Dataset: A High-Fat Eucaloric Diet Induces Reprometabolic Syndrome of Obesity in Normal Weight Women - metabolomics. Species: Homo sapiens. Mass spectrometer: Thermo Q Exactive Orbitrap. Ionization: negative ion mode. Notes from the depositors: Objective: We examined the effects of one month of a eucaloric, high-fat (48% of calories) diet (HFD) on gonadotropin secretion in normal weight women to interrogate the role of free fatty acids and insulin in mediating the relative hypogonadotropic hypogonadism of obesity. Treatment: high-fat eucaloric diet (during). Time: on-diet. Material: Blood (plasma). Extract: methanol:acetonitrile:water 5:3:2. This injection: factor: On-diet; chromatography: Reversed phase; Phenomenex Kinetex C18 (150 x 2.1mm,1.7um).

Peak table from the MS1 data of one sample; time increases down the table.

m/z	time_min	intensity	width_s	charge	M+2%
540.331	1.97	5.7e4	11	-	-
287.150	1.97	5.1e4	6	-	-
142.982	1.97	4.2e4	3	-	-
201.149	1.98	3.1e5	5	1	-
747.567	1.98	2.6e5	8	-	-
199.133	1.98	2.3e5	5	-	-
564.331	1.98	1.2e5	11	-	-
930.488	1.98	1.1e5	5	2	-
225.113	1.98	1.1e5	7	-	-
263.129	1.98	9.4e4	15	-	-
546.321	1.98	8.8e4	9	-	-
638.368	1.98	7.9e4	12	-	-
169.086	1.98	7.3e4	12	-	-
381.232	1.98	6.9e4	2	-	-
223.125	1.98	5.5e4	6	-	-
209.109	1.98	5.3e4	6	-	-
181.086	1.98	4.8e4	13	-	-
329.289	1.98	4.3e4	3	-	-
195.102	1.98	4.2e4	7	-	-
255.124	1.98	4.1e4	5	-	-
602.347	1.98	3.9e4	4	-	-
604.363	1.98	3.8e4	5	-	-
375.259	1.98	3.7e4	2	-	-
162.019	1.98	3.7e4	7	-	-
579.088	1.98	3.2e4	2	-	-
909.551	1.98	3.1e5	8	1	-
506.289	1.98	2.8e5	5	1	-
528.310	1.98	2.4e5	10	-	-
500.279	1.98	2.1e5	14	-	-
803.565	1.98	1.8e5	27	-	-
129.091	1.98	1.8e5	10	-	-
419.248	1.98	1.6e5	11	1	-
379.213	1.98	1.2e5	3	-	-
576.295	1.98	1.1e5	4	-	-
624.352	1.98	9.7e4	15	-	-
680.379	1.98	8.7e4	14	-	-
694.395	1.98	8.7e4	7	-	-
483.245	1.98	7.5e4	7	-	-
720.410	1.98	7.2e4	15	-	-
524.148	1.98	7.0e4	7	-	-
281.140	1.98	6.5e4	10	-	-
329.197	1.98	6.2e4	3	-	-
836.454	1.98	5.8e4	2	2	-
608.356	1.98	5.3e4	4	-	-
816.579	1.98	5.3e4	6	-	-
325.130	1.98	5.2e4	2	-	-
353.217	1.98	5.1e4	3	-	-
351.221	1.98	4.8e4	2	-	-
97.613	1.98	4.1e4	7	-	-
590.347	1.98	4.0e4	7	-	-
291.164	1.98	3.9e4	5	-	-
261.114	1.98	3.8e4	3	-	-
433.226	1.98	3.5e4	3	-	-
854.499	1.99	1.0e5	7	1	-
211.127	1.99	8.1e4	9	-	-
257.133	1.99	5.9e4	7	-	-
321.211	1.99	5.9e4	2	-	-
761.582	1.99	4.6e4	7	-	-
325.202	1.99	3.9e4	7	-	-
98.395	1.99	1.9e5	5	-	-
152.034	1.99	1.5e5	2	-	-
506.325	1.99	1.1e5	15	-	-
343.071	1.99	9.5e4	6	-	-
566.347	1.99	6.4e4	9	-	-
497.129	1.99	6.0e4	8	-	-
98.618	1.99	5.7e4	7	-	-
373.242	1.99	5.2e4	11	-	-
565.335	1.99	4.4e4	6	-	-
97.028	1.99	4.0e4	4	-	-
132.899	2.00	1.3e5	15	-	-
473.283	2.00	1.1e5	2	-	-
137.891	2.00	9.3e4	8	-	-
161.913	2.00	6.6e4	24	-	-
257.140	2.00	5.8e4	4	-	-
293.140	2.00	5.3e4	3	-	-
311.151	2.00	4.7e4	5	-	-
193.123	2.00	4.1e4	3	-	-
135.894	2.01	2.5e5	28	-	-
529.314	2.01	7.7e4	8	-	-
272.187	2.01	6.9e4	3	-	-
294.180	2.01	6.6e4	4	-	-
276.182	2.01	4.2e4	2	-	-
505.107	2.01	3.6e4	5	-	-
417.232	2.01	8.7e4	12	-	-
299.198	2.01	8.4e4	2	-	-
501.283	2.01	6.5e4	11	-	-
257.176	2.02	2.4e5	3	-	-
239.165	2.02	4.2e4	3	-	-
179.107	2.02	2.7e4	2	-	-
209.118	2.02	2.4e5	10	-	-
107.037	2.02	5.1e4	4	-	-
197.118	2.02	4.0e4	9	-	-
285.171	2.02	3.1e4	4	-	-
270.208	2.03	1.7e5	2	-	-
911.564	2.03	1.5e5	8	1	-
98.619	2.03	1.3e5	8	-	-
277.145	2.03	1.3e5	3	-	-
673.482	2.03	6.4e4	16	-	-
315.058	2.03	6.0e4	2	-	-
521.119	2.03	5.8e4	8	-	-
313.120	2.03	5.5e4	2	-	-
955.545	2.03	5.4e4	9	-	-
221.390	2.03	3.9e4	4	-	-
101.034	2.03	2.8e4	3	-	-
297.047	2.04	1.7e5	3	-	-
153.091	2.04	1.2e5	4	-	-
507.158	2.04	1.1e5	5	-	-
199.170	2.04	6.3e4	11	-	-
268.192	2.04	4.2e4	5	-	-
319.195	2.04	3.7e4	7	-	-
217.854	2.04	3.7e4	2	-	-
560.299	2.04	6.1e4	3	-	-
183.175	2.04	4.6e4	4	-	-
335.223	2.04	4.3e4	2	-	-
281.176	2.04	4.1e4	5	-	-
195.138	2.04	3.8e4	3	-	-
154.061	2.04	3.8e4	5	-	-
111.044	2.04	3.5e4	5	-	-
215.051	2.05	1.8e5	3	-	-
343.213	2.05	1.4e5	3	-	-
98.938	2.05	4.2e4	8	-	-
567.356	2.05	4.1e4	5	-	-
358.260	2.05	3.5e4	2	-	-
134.896	2.05	3.2e4	4	-	-
969.514	2.05	3.0e4	3	-	-
586.316	2.05	2.7e4	3	-	-
269.176	2.05	7.2e4	12	-	-
181.123	2.05	5.7e4	4	-	-
168.989	2.05	4.2e4	14	-	-
503.109	2.06	1.9e5	10	1	-
98.506	2.06	1.7e5	9	-	-
167.107	2.06	1.5e5	8	-	-
885.623	2.06	9.5e4	8	-	-
101.932	2.06	9.0e4	20	-	-
311.118	2.06	6.2e4	8	-	-
886.645	2.06	5.9e4	6	-	-
599.321	2.06	5.1e4	5	-	-
305.179	2.06	4.4e4	6	-	-
271.155	2.06	4.1e4	4	-	-
552.274	2.06	3.8e4	7	-	-
885.667	2.06	3.8e4	4	-	-
456.272	2.06	2.9e4	2	-	-
191.107	2.06	9.9e4	9	-	-
237.150	2.06	6.2e4	5	-	-
213.149	2.07	2.2e5	11	-	-
285.066	2.07	1.4e5	3	-	-
224.027	2.07	9.1e4	3	-	-
358.124	2.07	9.1e4	8	-	-
225.025	2.07	6.0e4	2	-	-
319.155	2.07	3.9e4	3	-	-
448.167	2.07	5.3e4	4	-	-
91.021	2.07	4.1e4	2	-	-
392.292	2.07	3.7e4	2	-	-
286.203	2.08	5.6e4	2	-	-
431.177	2.09	2.4e5	4	-	-
299.187	2.09	7.1e4	4	-	-
248.960	2.09	6.5e4	23	-	-
371.226	2.09	6.0e4	11	-	-
967.552	2.09	5.0e4	9	-	-
295.155	2.09	4.3e4	4	-	-
408.287	2.09	3.2e4	4	-	-
215.165	2.09	3.5e5	6	-	-
162.953	2.09	2.9e5	3	-	-
419.284	2.09	1.8e5	8	-	-
359.263	2.09	1.1e5	7	-	-
391.234	2.09	7.5e4	13	-	-
371.139	2.09	7.4e4	8	-	-
452.279	2.09	6.6e4	7	-	-
155.107	2.09	5.8e4	8	-	-
359.119	2.09	5.4e4	7	-	-
164.950	2.09	4.6e4	2	-	-
155.045	2.09	4.5e4	7	-	-
411.385	2.09	3.8e4	5	-	-
119.034	2.10	2.1e5	16	-	-
365.183	2.10	1.1e5	8	-	-
444.198	2.10	9.7e4	8	-	-
422.258	2.10	7.5e4	5	-	-
435.241	2.10	6.7e4	18	-	-
595.495	2.10	4.3e4	4	-	-
435.278	2.10	4.0e4	6	-	-
122.023	2.10	3.8e4	3	-	-
277.184	2.10	3.5e4	4	-	-
271.192	2.10	1.5e5	3	-	-
223.134	2.10	8.2e4	12	-	-
291.161	2.10	7.4e4	4	-	-
295.192	2.10	6.8e4	3	-	-
137.023	2.10	4.2e4	5	-	-
303.161	2.10	3.6e4	9	-	-
469.266	2.11	6.1e4	6	-	-
567.125	2.11	4.8e4	4	-	-
857.677	2.11	4.1e4	3	-	-
207.139	2.11	8.9e4	2	-	-
826.561	2.11	5.2e4	4	-	-
117.019	2.11	4.9e4	2	-	-
261.150	2.11	4.7e4	5	-	-
282.208	2.12	2.9e5	5	1	-
239.165	2.12	1.0e5	5	-	-
219.102	2.12	8.6e4	2	-	-
389.237	2.12	3.2e4	2	-	-
404.256	2.13	1.1e5	12	-	-
297.171	2.13	5.5e4	4	-	-
193.123	2.13	3.0e5	3	-	-
283.192	2.13	1.8e5	14	1	-
448.171	2.13	1.1e5	4	-	-
501.111	2.13	1.1e5	9	-	-
862.523	2.13	4.0e4	7	-	-
243.197	2.14	1.9e5	3	-	-
417.268	2.14	1.2e5	23	-	-
353.184	2.14	7.7e4	9	-	-
371.066	2.14	7.2e4	2	-	-
87.951	2.14	3.2e4	2	-	-
211.134	2.14	1.9e5	3	-	-
368.163	2.14	6.4e4	9	-	-
497.168	2.14	6.3e4	8	-	-
319.177	2.14	5.4e4	9	-	-
367.198	2.14	5.3e4	7	-	-
309.208	2.15	1.8e5	5	-	-
205.123	2.15	1.7e5	2	-	-
277.145	2.15	1.5e5	3	-	-
247.134	2.15	1.2e5	3	-	-
808.522	2.15	1.2e5	8	-	-
357.247	2.15	8.8e4	21	-	-
420.153	2.15	7.3e4	9	-	-
437.292	2.15	4.6e4	1	-	-
197.191	2.15	4.5e4	4	-	-
199.062	2.15	4.5e4	3	-	-
473.219	2.17	2.2e5	4	1	-
467.251	2.17	1.2e5	12	-	-
425.132	2.17	8.4e4	13	-	-
831.676	2.17	6.4e4	8	-	-
360.276	2.17	5.3e4	3	-	-
443.196	2.17	3.4e5	10	-	-
285.207	2.17	3.3e5	2	-	-
419.152	2.17	2.9e5	9	-	-
241.181	2.17	2.7e5	9	-	-
503.163	2.17	2.5e5	8	1	20
807.519	2.17	2.0e5	7	-	-
421.263	2.17	1.7e5	19	-	-
407.284	2.17	1.7e5	26	-	-
789.508	2.17	1.6e5	4	-	-
433.152	2.17	1.4e5	8	-	-
421.149	2.17	1.2e5	8	-	-
371.244	2.17	1.0e5	3	-	-
339.236	2.17	9.2e4	24	-	-
377.255	2.17	9.0e4	18	-	-
307.194	2.17	9.0e4	15	-	-
87.839	2.17	7.6e4	6	-	-
297.207	2.17	6.9e4	7	-	-
327.218	2.17	6.0e4	19	-	-
84.725	2.17	5.6e4	5	-	-
432.179	2.17	5.1e4	2	-	-
329.234	2.17	5.1e4	6	-	-
595.495	2.17	4.5e4	4	-	-
420.287	2.17	4.4e4	6	-	-
225.149	2.18	9.9e4	3	-	-
474.880	2.18	9.8e4	2	-	-
476.877	2.18	7.4e4	1	-	-
506.137	2.18	7.2e4	9	-	-
428.874	2.18	6.3e4	1	-	-
253.217	2.18	5.4e4	8	-	-
160.087	2.18	4.2e4	2	-	-
748.529	2.19	2.8e5	19	-	-
468.191	2.19	8.4e4	9	-	-
816.579	2.19	7.9e4	13	-	-
858.527	2.19	7.7e4	7	-	-
826.562	2.19	6.3e4	5	-	-
740.524	2.19	5.1e4	8	-	-
527.254	2.19	5.0e4	4	-	-
361.279	2.19	4.6e4	8	-	-
479.119	2.19	4.2e4	4	-	-
297.047	2.19	1.3e5	2	-	-
359.084	2.19	1.3e5	2	-	-
532.251	2.19	6.2e4	8	-	-
315.075	2.20	2.6e5	2	-	-
253.181	2.20	1.1e5	3	-	-
176.046	2.20	5.1e4	4	-	-
149.054	2.20	4.1e4	4	-	-
229.181	2.20	3.8e5	4	-	-
340.250	2.20	1.1e5	2	-	-
257.212	2.20	9.5e4	3	-	-
507.191	2.20	5.2e4	7	-	-
451.292	2.21	4.7e4	2	-	-
299.223	2.22	8.7e4	6	-	-
359.245	2.22	7.6e4	12	-	-
253.217	2.22	6.0e4	5	-	-
267.197	2.22	4.6e4	2	-	-
473.386	2.22	4.6e4	4	-	-
375.261	2.22	4.3e4	3	-	-
257.176	2.22	2.4e5	2	-	-
315.254	2.23	1.4e5	3	-	-
749.533	2.23	1.4e5	14	-	-
724.530	2.23	9.4e4	19	-	-
760.493	2.23	6.1e4	7	-	-
437.291	2.23	5.9e4	2	-	-
804.568	2.23	5.4e4	9	-	-
779.517	2.23	5.2e4	2	-	-
329.289	2.23	4.7e4	3	-	-
106.035	2.24	1.3e5	3	-	-
453.323	2.24	7.8e4	2	-	-
239.126	2.24	7.3e4	2	-	-
509.261	2.24	5.1e4	9	-	-
351.181	2.25	5.8e4	4	-	-
295.228	2.25	1.1e5	12	-	-
141.066	2.25	9.3e4	10	-	-
205.109	2.25	7.9e4	6	-	-
112.039	2.25	7.0e4	14	-	-
244.084	2.25	6.8e4	3	-	-
100.998	2.26	3.0e5	2	-	-
255.197	2.26	2.1e5	10	-	-
353.209	2.26	2.0e5	16	-	-
390.277	2.26	1.6e5	19	-	-
449.295	2.26	1.2e5	13	-	-
237.150	2.26	1.0e5	2	-	-
221.155	2.26	8.9e4	3	-	-
253.084	2.26	5.9e4	2	-	-
110.023	2.26	5.9e4	2	-	-
343.192	2.26	1.5e5	2	-	-
101.059	2.26	5.3e4	3	-	-
220.084	2.27	5.4e4	3	-	-
611.404	2.28	7.0e4	6	-	-
786.509	2.28	6.7e4	3	-	-
389.257	2.28	6.6e4	7	-	-
363.255	2.28	5.7e4	2	-	-
828.577	2.29	1.1e5	17	-	-
178.081	2.29	5.8e4	3	-	-
342.265	2.29	2.3e5	3	1	-
405.304	2.29	1.6e5	16	-	-
356.281	2.29	1.0e5	1	-	-
858.527	2.29	6.1e4	2	-	-
431.318	2.29	5.9e4	1	-	-
341.174	2.30	1.8e5	12	-	-
267.197	2.30	6.8e4	3	-	-
283.109	2.30	6.4e4	4	-	-
313.239	2.30	2.8e5	3	-	-
257.212	2.30	7.0e4	4	-	-
425.240	2.30	6.6e4	10	-	-
243.197	2.31	2.7e5	5	-	-
149.008	2.31	1.1e5	2	-	-
317.127	2.31	8.0e4	2	-	-
234.100	2.31	6.5e4	3	-	-
119.035	2.31	3.7e5	2	-	-
224.094	2.31	3.6e5	4	-	-
191.093	2.31	3.5e5	3	-	-
214.109	2.31	3.4e5	3	-	-
164.082	2.31	3.3e5	22	-	-
112.050	2.31	3.2e5	10	-	-
122.071	2.31	3.2e5	1	-	-
201.078	2.31	3.2e5	2	-	-
241.121	2.31	3.2e5	2	-	-
187.098	2.31	3.2e5	2	-	-
178.061	2.31	3.1e5	2	-	-
197.083	2.31	3.1e5	2	-	-
131.043	2.31	3.0e5	2	-	-
174.067	2.31	3.0e5	2	-	-
203.093	2.31	2.9e5	2	-	-
81.044	2.31	2.9e5	17	-	-
202.109	2.31	2.7e5	3	-	-
117.044	2.31	2.7e5	2	-	-
278.116	2.31	2.6e5	2	-	-
175.098	2.31	2.6e5	3	-	-
199.098	2.31	2.4e5	2	-	-
123.066	2.31	2.4e5	2	-	-
151.061	2.31	2.3e5	1	-	-
218.104	2.31	2.2e5	5	-	-
166.040	2.31	2.2e5	2	-	-
110.071	2.31	2.2e5	3	-	-
170.072	2.31	2.1e5	2	-	-
280.132	2.31	2.1e5	2	-	-
166.061	2.31	2.0e5	2	-	-
257.116	2.31	2.0e5	2	-	-
160.087	2.31	2.0e5	2	-	-
179.093	2.31	1.9e5	1	-	-
176.082	2.31	1.9e5	17	-	-
131.060	2.31	1.8e5	2	-	-
111.055	2.31	1.8e5	2	-	-
231.100	2.31	1.8e5	3	-	-
127.050	2.31	1.7e5	58	-	-
147.055	2.31	1.6e5	6	-	-
163.098	2.31	1.6e5	6	-	-
154.061	2.31	1.6e5	2	-	-
263.105	2.31	1.4e5	3	-	-
276.101	2.31	1.3e5	3	-	-
290.116	2.31	1.3e5	8	-	-
137.071	2.31	1.3e5	6	-	-
282.111	2.31	1.3e5	6	-	-
190.062	2.31	1.3e5	18	-	-
307.143	2.31	1.2e5	5	-	-
185.057	2.31	1.2e5	3	-	-
250.085	2.31	1.1e5	4	-	-
192.088	2.31	1.1e5	20	-	-
97.003	2.31	1.0e5	5	-	-
256.132	2.31	1.0e5	6	-	-
268.096	2.31	1.0e5	5	-	-
119.048	2.31	9.9e4	4	-	-
296.127	2.31	9.9e4	4	-	-
253.084	2.31	9.8e4	6	-	-
211.099	2.31	9.8e4	3	-	-
294.111	2.31	9.6e4	3	-	-
433.103	2.31	9.6e4	2	-	-
267.100	2.31	9.5e4	5	-	-
